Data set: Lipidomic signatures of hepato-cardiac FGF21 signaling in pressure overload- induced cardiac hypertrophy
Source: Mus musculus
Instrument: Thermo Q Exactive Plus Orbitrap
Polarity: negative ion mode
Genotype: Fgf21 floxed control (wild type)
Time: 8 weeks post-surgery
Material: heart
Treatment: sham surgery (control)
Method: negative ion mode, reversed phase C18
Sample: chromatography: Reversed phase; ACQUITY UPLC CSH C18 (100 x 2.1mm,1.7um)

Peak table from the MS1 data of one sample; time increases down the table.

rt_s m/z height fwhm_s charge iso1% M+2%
399 160.9726 8.2e4 13 - - -
399 317.0053 6.2e4 13 - - -
400 916.5387 2.8e5 9 1 70 -
400 206.9416 2.3e5 30 - - -
400 819.5518 2.1e5 13 1 59 -
400 950.4915 1.4e5 8 - - -
400 758.5136 9.2e4 7 - - -
400 300.9918 7.5e4 41 - - -
400 855.5862 7.4e4 9 - - -
400 159.9776 7.3e4 30 - - -
400 511.0396 7.3e4 9 - - -
400 285.0005 6.3e4 9 - - -
400 505.0121 6.3e4 16 - - -
400 587.0356 6.3e4 7 - - -
401 202.9388 3.6e5 29 - - -
401 487.0208 7.4e4 28 - - -
401 597.0552 7.4e4 12 - - -
401 333.0182 6.9e4 27 - - -
401 251.1401 6.9e4 31 - - -
402 497.0246 8.3e4 31 - - -
402 697.5017 7.2e4 7 - - -
402 623.0335 6.1e4 4 - - -
402 221.1177 6.1e4 7 - - -
402 868.5354 1.4e5 12 - - -
402 236.9299 1.3e5 26 - - -
402 178.8872 1.1e5 34 - - -
402 234.9291 1.1e5 8 - - -
402 541.0506 7.8e4 19 - - -
402 264.9906 7.4e4 12 - - -
402 397.0310 7.2e4 30 - - -
402 175.8876 7.0e4 34 - - -
402 212.9968 6.7e4 9 - - -
402 381.0199 6.5e4 8 - - -
403 192.8894 2.9e5 30 - - -
403 688.4927 1.5e5 8 1 45 -
403 844.5957 1.3e5 32 - - -
403 708.4980 1.1e5 10 - - -
403 224.8797 1.0e5 30 - - -
403 226.9942 8.4e4 31 - - -
403 262.9950 7.5e4 29 - - -
